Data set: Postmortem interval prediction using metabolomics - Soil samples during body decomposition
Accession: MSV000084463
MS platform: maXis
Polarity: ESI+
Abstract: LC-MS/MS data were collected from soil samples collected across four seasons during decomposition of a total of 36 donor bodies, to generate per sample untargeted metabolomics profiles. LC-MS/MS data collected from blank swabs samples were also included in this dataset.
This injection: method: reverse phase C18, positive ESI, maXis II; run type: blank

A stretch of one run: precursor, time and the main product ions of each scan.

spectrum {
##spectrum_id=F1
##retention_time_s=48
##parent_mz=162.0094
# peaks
- {105.0115, 100}
}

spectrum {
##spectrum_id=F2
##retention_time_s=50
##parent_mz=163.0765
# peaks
- {99.0526, 4}
- {105.0352, 47}
- {106.0343, 19}
- {163.0731, 100}
}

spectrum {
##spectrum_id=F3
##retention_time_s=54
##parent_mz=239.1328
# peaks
- {104.9531, 12}
- {105.0275, 18}
- {117.0959, 10}
- {160.9921, 18}
- {161.9904, 12}
- {163.0399, 32}
- {163.0743, 100}
- {164.0737, 21}
- {174.9890, 17}
- {177.0576, 13}
}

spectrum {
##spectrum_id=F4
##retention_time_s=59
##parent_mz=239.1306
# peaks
- {105.0266, 9}
- {105.0378, 12}
- {111.1112, 13}
- {163.0735, 100}
- {221.1188, 7}
- {239.1330, 19}
}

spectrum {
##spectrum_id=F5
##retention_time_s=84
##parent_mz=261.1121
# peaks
- {243.1256, 6}
- {261.1099, 100}
}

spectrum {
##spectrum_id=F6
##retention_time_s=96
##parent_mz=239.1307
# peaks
- {80.9412, 17}
- {105.0369, 23}
- {109.0863, 14}
- {117.0906, 18}
- {119.0510, 16}
- {162.9489, 20}
- {163.0745, 100}
- {164.0804, 14}
- {181.0673, 16}
- {228.9568, 15}
}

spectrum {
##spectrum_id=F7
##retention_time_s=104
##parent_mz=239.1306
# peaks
- {99.0788, 12}
- {117.0922, 16}
- {143.0876, 19}
- {149.0516, 16}
- {151.1461, 14}
- {163.0771, 100}
- {164.0135, 29}
- {164.0756, 25}
- {220.2126, 16}
- {235.0075, 24}
}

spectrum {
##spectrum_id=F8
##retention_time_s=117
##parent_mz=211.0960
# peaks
- {105.0364, 60}
- {106.0380, 22}
- {149.0407, 32}
- {149.0608, 100}
- {150.0555, 36}
- {195.0951, 8}
- {197.0146, 17}
- {207.0558, 19}
}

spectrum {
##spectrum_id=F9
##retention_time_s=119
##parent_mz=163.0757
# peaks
- {105.0333, 34}
- {163.0792, 100}
}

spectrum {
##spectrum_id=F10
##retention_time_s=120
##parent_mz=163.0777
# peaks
- {105.0063, 8}
- {105.0350, 21}
- {145.0945, 8}
- {163.0740, 100}
}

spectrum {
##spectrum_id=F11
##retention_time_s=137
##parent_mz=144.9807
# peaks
- {84.9540, 16}
- {105.0349, 16}
- {121.9284, 8}
- {121.9590, 22}
- {122.0156, 36}
- {131.9479, 27}
- {140.0208, 10}
- {144.9809, 100}
}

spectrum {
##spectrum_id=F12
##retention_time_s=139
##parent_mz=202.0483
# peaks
- {113.4405, 3}
- {178.5581, 21}
- {202.0472, 100}
}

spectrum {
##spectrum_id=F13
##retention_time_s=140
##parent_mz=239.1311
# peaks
- {81.0775, 18}
- {105.0362, 6}
- {123.1264, 13}
- {163.0745, 100}
- {164.0474, 16}
- {164.0784, 17}
- {169.1984, 11}
}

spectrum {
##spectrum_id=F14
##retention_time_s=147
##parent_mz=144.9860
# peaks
- {103.9597, 5}
- {105.0310, 8}
- {107.0571, 10}
- {121.9682, 34}
- {122.0237, 10}
- {123.0270, 2}
- {123.9697, 11}
- {128.0732, 11}
- {131.9629, 9}
- {144.9840, 100}
}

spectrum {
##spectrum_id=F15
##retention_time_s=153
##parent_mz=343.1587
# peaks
- {105.0009, 3}
- {105.0361, 10}
- {106.0347, 5}
- {133.1005, 3}
- {163.0759, 100}
- {164.0760, 18}
- {265.2537, 3}
- {282.9241, 3}
- {311.1916, 3}
- {326.0346, 3}
}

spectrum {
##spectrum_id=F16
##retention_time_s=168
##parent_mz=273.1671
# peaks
- {129.0514, 6}
- {149.0651, 8}
- {209.1434, 10}
- {273.1652, 100}
}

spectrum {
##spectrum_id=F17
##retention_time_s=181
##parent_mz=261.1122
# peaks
- {180.9896, 4}
- {219.0957, 3}
- {259.2448, 3}
- {261.1082, 100}
}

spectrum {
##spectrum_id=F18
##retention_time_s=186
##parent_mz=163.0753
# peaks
- {97.9836, 5}
- {105.0107, 5}
- {105.0336, 15}
- {139.9864, 5}
- {163.0775, 100}
}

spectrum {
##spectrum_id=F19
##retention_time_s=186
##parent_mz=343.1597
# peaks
- {105.0345, 18}
- {106.0385, 4}
- {117.0881, 3}
- {163.0218, 4}
- {163.0749, 100}
- {164.0737, 11}
- {295.2000, 2}
- {301.2263, 3}
- {311.0206, 3}
- {320.9461, 2}
}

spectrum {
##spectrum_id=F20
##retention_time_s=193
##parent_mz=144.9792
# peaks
- {104.0062, 11}
- {121.9448, 14}
- {121.9657, 71}
- {123.9717, 15}
- {142.0068, 18}
- {144.9825, 100}
}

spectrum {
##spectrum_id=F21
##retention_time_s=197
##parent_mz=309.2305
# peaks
- {117.0873, 100}
- {175.1303, 32}
- {233.1802, 20}
- {269.0555, 21}
- {272.2389, 36}
- {281.0733, 26}
- {281.0969, 25}
- {285.0283, 19}
- {307.1561, 35}
- {309.2317, 59}
}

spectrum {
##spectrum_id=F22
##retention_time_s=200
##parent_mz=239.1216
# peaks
- {97.0975, 12}
- {99.0424, 13}
- {105.0364, 44}
- {117.0969, 15}
- {163.0767, 100}
- {163.1906, 15}
- {181.0834, 13}
- {195.1071, 22}
- {200.9976, 16}
- {233.0677, 15}
}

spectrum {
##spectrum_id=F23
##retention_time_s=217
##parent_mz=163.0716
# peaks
- {105.0367, 100}
}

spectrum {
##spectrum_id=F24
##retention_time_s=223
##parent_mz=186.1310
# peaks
- {109.0984, 10}
- {128.0887, 14}
- {149.0809, 20}
- {155.9607, 15}
- {163.1152, 26}
- {164.1165, 18}
- {167.1116, 36}
- {181.1198, 36}
- {181.9013, 13}
- {186.1299, 100}
}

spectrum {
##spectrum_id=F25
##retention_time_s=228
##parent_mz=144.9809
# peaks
- {104.0061, 5}
- {121.9674, 35}
- {122.0216, 38}
- {122.9725, 16}
- {123.9640, 18}
- {131.9500, 13}
- {144.9804, 100}
}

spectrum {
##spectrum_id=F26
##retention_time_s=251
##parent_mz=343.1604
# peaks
- {80.9190, 4}
- {105.0355, 30}
- {118.0889, 4}
- {141.0935, 5}
- {162.9600, 4}
- {163.0439, 13}
- {163.0776, 100}
- {164.0821, 19}
- {204.9936, 7}
- {297.1525, 4}
}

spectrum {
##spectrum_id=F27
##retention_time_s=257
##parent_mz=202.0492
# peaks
- {124.1525, 13}
- {125.0656, 13}
- {135.9586, 14}
- {160.0774, 14}
- {202.0511, 100}
}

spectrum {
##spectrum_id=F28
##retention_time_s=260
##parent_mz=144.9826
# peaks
- {84.9558, 7}
- {121.9635, 31}
- {131.9582, 12}
- {144.9802, 100}
}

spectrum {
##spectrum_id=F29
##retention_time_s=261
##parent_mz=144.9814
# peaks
- {121.9641, 100}
- {138.8991, 7}
}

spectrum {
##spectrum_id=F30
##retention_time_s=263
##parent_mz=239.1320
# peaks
- {105.0277, 10}
- {117.0841, 10}
- {137.1174, 13}
- {149.1197, 17}
- {158.9217, 7}
- {161.0776, 11}
- {163.0770, 100}
- {164.0204, 14}
- {214.9487, 10}
- {233.0730, 8}
}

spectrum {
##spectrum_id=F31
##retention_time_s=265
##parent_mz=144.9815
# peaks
- {100.0654, 10}
- {103.9526, 18}
- {120.9855, 12}
- {121.9631, 74}
- {122.0239, 17}
- {123.0151, 4}
- {123.9556, 14}
- {131.9622, 17}
- {144.9802, 100}
}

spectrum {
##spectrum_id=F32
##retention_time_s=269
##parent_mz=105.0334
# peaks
- {104.9907, 11}
- {105.0298, 100}
}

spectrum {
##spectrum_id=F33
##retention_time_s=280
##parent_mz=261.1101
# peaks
- {259.2499, 7}
- {261.1061, 100}
}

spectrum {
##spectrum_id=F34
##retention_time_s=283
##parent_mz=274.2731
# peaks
- {106.0813, 100}
- {164.9140, 28}
- {212.2268, 20}
- {230.2363, 48}
- {255.1132, 64}
}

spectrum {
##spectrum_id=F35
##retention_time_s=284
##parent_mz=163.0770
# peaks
- {105.0117, 5}
- {105.0356, 20}
- {163.0746, 100}
}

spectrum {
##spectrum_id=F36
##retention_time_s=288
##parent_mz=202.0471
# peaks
- {116.0322, 6}
- {155.0612, 12}
- {185.1116, 12}
- {188.1301, 22}
- {200.0374, 10}
- {202.0478, 100}
}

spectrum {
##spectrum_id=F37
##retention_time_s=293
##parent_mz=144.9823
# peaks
- {103.9534, 11}
- {121.9663, 45}
- {123.0459, 8}
- {131.9576, 9}
- {144.9809, 100}
}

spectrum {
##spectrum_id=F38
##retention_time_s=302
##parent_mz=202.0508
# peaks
- {142.0387, 16}
- {159.9595, 17}
- {185.1477, 13}
- {202.0512, 100}
}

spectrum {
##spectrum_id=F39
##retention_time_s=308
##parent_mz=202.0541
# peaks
- {183.1733, 13}
- {185.1047, 15}
- {202.0545, 100}
}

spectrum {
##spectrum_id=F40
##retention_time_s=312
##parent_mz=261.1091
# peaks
- {260.1455, 6}
- {261.0159, 5}
- {261.0522, 18}
- {261.1091, 100}
}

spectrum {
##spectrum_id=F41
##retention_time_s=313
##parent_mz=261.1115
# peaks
- {244.1551, 6}
- {261.1110, 100}
}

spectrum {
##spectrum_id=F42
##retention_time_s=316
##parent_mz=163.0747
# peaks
- {105.0167, 13}
- {105.0332, 16}
- {131.0424, 6}
- {163.0777, 100}
}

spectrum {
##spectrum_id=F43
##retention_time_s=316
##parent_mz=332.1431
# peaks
- {105.0388, 2}
- {149.0285, 7}
- {149.0603, 100}
- {150.0591, 13}
- {193.0401, 4}
- {250.8642, 3}
- {315.1220, 6}
}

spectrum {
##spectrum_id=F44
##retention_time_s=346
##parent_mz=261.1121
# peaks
- {149.0728, 6}
- {193.0170, 11}
- {205.0698, 5}
- {261.1140, 100}
}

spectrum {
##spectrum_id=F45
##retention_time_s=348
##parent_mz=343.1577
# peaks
- {105.0287, 17}
- {106.0360, 6}
- {163.0321, 12}
- {163.0752, 100}
- {164.0818, 10}
- {284.0794, 4}
- {326.0189, 4}
- {332.2094, 5}
- {341.0423, 6}
- {341.2838, 3}
}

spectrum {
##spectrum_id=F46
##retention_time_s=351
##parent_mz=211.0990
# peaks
- {105.0328, 8}
- {106.0225, 9}
- {123.0802, 19}
- {134.1105, 12}
- {149.0577, 100}
- {197.0722, 4}
}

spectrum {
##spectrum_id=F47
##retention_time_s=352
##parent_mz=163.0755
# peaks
- {105.0299, 100}
- {155.1398, 85}
}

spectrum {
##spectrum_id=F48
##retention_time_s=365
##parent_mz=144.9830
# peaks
- {121.9677, 73}
- {122.1336, 4}
- {123.9607, 14}
- {144.9861, 100}
}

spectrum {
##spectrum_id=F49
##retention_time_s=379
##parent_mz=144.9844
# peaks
- {103.9572, 31}
- {104.0115, 11}
- {121.9676, 73}
- {131.9664, 12}
- {144.9866, 100}
}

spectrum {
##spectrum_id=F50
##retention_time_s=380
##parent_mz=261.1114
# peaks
- {208.1476, 5}
- {254.9933, 4}
- {261.1101, 100}
}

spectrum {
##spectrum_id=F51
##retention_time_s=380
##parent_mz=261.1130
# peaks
- {85.1490, 71}
- {178.6696, 100}
}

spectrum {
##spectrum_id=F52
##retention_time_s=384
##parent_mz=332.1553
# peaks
- {107.9695, 5}
- {149.0039, 6}
- {149.0630, 100}
- {150.0468, 6}
- {150.0704, 4}
- {315.1285, 10}
}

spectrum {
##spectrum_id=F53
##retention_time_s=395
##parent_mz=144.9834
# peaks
- {121.9669, 90}
- {122.9681, 11}
- {144.9798, 100}
}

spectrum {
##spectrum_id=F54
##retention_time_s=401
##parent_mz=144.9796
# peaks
- {103.9566, 12}
- {121.9453, 20}
- {121.9664, 100}
}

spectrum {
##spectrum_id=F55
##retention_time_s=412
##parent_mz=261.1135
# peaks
- {184.1034, 7}
- {261.1128, 100}
}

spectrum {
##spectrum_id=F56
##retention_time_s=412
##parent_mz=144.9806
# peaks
- {103.9584, 44}
- {121.8373, 27}
- {121.9466, 5}
- {121.9695, 100}
- {123.9588, 25}
- {144.9788, 66}
}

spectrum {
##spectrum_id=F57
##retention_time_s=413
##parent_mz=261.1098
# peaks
- {205.0512, 7}
- {261.1098, 100}
}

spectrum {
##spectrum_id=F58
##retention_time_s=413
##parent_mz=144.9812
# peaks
- {103.9552, 7}
- {121.9676, 69}
- {134.9749, 8}
- {144.9835, 100}
}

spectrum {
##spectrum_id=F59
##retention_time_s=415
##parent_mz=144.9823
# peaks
- {100.1110, 16}
- {121.9444, 14}
- {121.9656, 62}
- {122.9719, 12}
- {123.9685, 13}
- {144.9810, 100}
}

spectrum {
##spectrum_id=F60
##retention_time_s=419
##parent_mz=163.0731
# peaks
- {105.0349, 60}
- {163.0768, 100}
}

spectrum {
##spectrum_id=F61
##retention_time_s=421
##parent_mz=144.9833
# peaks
- {121.9585, 27}
- {144.9837, 100}
}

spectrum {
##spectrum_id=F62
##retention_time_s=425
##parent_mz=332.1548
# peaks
- {105.0373, 12}
- {120.9354, 6}
- {149.0044, 4}
- {149.0614, 100}
- {150.0219, 8}
- {150.0641, 9}
- {263.1075, 4}
- {274.1837, 4}
- {315.0640, 5}
- {315.1062, 13}
}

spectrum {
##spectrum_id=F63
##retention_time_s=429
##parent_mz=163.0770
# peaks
- {105.0348, 100}
- {163.0751, 58}
}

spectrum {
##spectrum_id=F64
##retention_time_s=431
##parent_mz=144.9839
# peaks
- {98.0592, 14}
- {121.9658, 100}
}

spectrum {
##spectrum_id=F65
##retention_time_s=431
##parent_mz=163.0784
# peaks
- {105.0362, 87}
- {163.0785, 100}
}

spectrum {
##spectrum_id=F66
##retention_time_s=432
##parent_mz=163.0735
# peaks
- {85.2832, 17}
- {105.0128, 17}
- {105.0356, 23}
- {163.0717, 100}
}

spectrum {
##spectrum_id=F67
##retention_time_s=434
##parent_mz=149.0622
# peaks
- {105.0128, 14}
- {149.0614, 100}
}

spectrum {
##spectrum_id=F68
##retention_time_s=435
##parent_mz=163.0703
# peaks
- {105.0067, 58}
- {127.8433, 100}
}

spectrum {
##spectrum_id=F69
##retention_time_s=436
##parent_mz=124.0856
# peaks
- {124.0888, 100}
- {124.2291, 4}
}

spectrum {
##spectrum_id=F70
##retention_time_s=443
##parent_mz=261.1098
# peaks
- {164.9354, 6}
- {246.1400, 6}
- {261.1131, 100}
}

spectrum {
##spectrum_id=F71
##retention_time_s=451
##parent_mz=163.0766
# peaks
- {105.0308, 24}
- {125.4851, 13}
- {163.0786, 100}
}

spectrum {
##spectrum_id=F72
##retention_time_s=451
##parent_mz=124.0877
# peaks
- {96.0823, 5}
- {116.9779, 22}
- {124.0883, 100}
}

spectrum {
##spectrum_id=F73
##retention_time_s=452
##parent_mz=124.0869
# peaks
- {121.6544, 12}
- {124.0876, 100}
}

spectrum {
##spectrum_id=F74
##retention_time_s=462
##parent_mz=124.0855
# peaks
- {123.0904, 13}
- {123.9702, 4}
- {124.0914, 100}
}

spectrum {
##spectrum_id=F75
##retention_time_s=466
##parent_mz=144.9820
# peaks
- {121.9303, 29}
- {121.9644, 25}
- {131.9673, 8}
- {144.9850, 100}
}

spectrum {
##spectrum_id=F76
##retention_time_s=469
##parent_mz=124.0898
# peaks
- {105.9417, 12}
- {124.0884, 100}
}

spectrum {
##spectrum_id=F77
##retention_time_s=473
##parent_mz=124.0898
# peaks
- {123.0468, 23}
- {123.3204, 3}
- {124.0563, 15}
- {124.0916, 100}
}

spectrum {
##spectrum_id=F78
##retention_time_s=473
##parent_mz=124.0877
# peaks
- {123.0591, 10}
- {123.9692, 17}
- {124.0433, 6}
- {124.0887, 100}
}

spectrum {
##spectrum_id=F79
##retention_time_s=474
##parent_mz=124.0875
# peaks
- {123.0938, 8}
- {124.0390, 9}
- {124.0587, 11}
- {124.0895, 100}
}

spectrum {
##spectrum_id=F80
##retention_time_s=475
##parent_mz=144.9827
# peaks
- {103.9514, 6}
- {121.9673, 36}
- {122.9655, 3}
- {123.0714, 6}
- {123.1506, 1}
- {123.9674, 10}
- {131.9633, 5}
- {144.9854, 100}
}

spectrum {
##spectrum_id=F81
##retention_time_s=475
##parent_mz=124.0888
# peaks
- {123.0963, 52}
- {124.0208, 15}
- {124.0340, 11}
- {124.0878, 100}
}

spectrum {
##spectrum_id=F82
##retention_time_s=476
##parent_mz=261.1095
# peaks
- {99.0460, 100}
- {146.0767, 27}
- {156.9204, 84}
- {243.1824, 93}
}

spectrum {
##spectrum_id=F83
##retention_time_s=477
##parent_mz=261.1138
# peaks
- {225.1369, 10}
- {261.1105, 100}
}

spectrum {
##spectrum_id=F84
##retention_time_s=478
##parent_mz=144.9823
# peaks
- {121.9650, 81}
- {123.9053, 3}
- {144.9808, 100}
}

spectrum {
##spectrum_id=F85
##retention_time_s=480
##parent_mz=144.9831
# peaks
- {116.9699, 7}
- {121.9290, 2}
- {121.9674, 77}
- {122.1563, 3}
- {123.9576, 4}
- {124.1195, 2}
- {144.9854, 100}
}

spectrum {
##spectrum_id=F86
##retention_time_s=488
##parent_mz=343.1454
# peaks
- {105.0340, 39}
- {163.0380, 10}
- {163.0719, 100}
- {163.1626, 4}
- {164.0765, 15}
- {213.1031, 6}
- {216.9224, 5}
- {282.8800, 8}
- {341.0843, 5}
}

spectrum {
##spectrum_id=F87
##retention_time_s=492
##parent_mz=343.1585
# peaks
- {105.0350, 25}
- {163.0166, 8}
- {163.0771, 100}
- {164.0632, 8}
- {164.0846, 26}
- {165.0621, 8}
- {165.0842, 8}
- {297.0590, 11}
- {341.0457, 9}
- {341.2650, 13}
}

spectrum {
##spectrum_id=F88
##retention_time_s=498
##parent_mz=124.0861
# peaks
- {85.0582, 11}
- {124.0852, 100}
}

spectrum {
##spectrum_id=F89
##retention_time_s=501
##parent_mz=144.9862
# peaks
- {103.9620, 11}
- {121.9682, 32}
- {131.9233, 6}
- {144.9854, 100}
}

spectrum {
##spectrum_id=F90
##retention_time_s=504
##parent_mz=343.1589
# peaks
- {105.0334, 13}
- {163.0753, 100}
- {164.0611, 8}
- {164.0853, 26}
- {330.1812, 8}
- {341.2129, 8}
- {341.2509, 6}
}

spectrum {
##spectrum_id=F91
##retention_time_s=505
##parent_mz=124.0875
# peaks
- {123.9673, 11}
- {124.0243, 5}
- {124.0448, 14}
- {124.0860, 100}
}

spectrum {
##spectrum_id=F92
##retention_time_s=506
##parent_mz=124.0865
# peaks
- {79.4657, 6}
- {124.0869, 100}
}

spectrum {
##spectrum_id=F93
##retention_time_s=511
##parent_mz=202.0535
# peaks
- {156.9723, 12}
- {161.0750, 8}
- {202.0520, 100}
}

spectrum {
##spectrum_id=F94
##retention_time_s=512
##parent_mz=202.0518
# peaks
- {158.9744, 15}
- {202.0500, 100}
}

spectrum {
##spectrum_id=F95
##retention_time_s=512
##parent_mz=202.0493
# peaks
- {201.0794, 4}
- {201.1163, 11}
- {201.1554, 9}
- {201.9834, 9}
- {202.0065, 14}
- {202.0522, 100}
- {202.1924, 8}
}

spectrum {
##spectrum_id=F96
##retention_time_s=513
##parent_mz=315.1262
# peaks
- {89.0768, 12}
- {149.0635, 100}
- {150.0420, 15}
- {150.0732, 16}
- {257.1270, 3}
- {315.1219, 8}
}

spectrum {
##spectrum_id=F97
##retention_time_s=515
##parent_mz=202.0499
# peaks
- {182.0256, 100}
}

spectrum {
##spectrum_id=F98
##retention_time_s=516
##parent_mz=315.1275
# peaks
- {105.0238, 7}
- {109.0994, 11}
- {132.9881, 13}
- {149.0596, 100}
- {150.0658, 15}
- {200.8729, 7}
- {256.8975, 4}
- {258.8558, 9}
}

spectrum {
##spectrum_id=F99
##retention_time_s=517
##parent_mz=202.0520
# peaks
- {183.0146, 8}
- {183.1449, 13}
- {202.0503, 100}
}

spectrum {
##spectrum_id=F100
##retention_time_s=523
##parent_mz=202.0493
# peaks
- {173.0990, 14}
- {202.0497, 100}
}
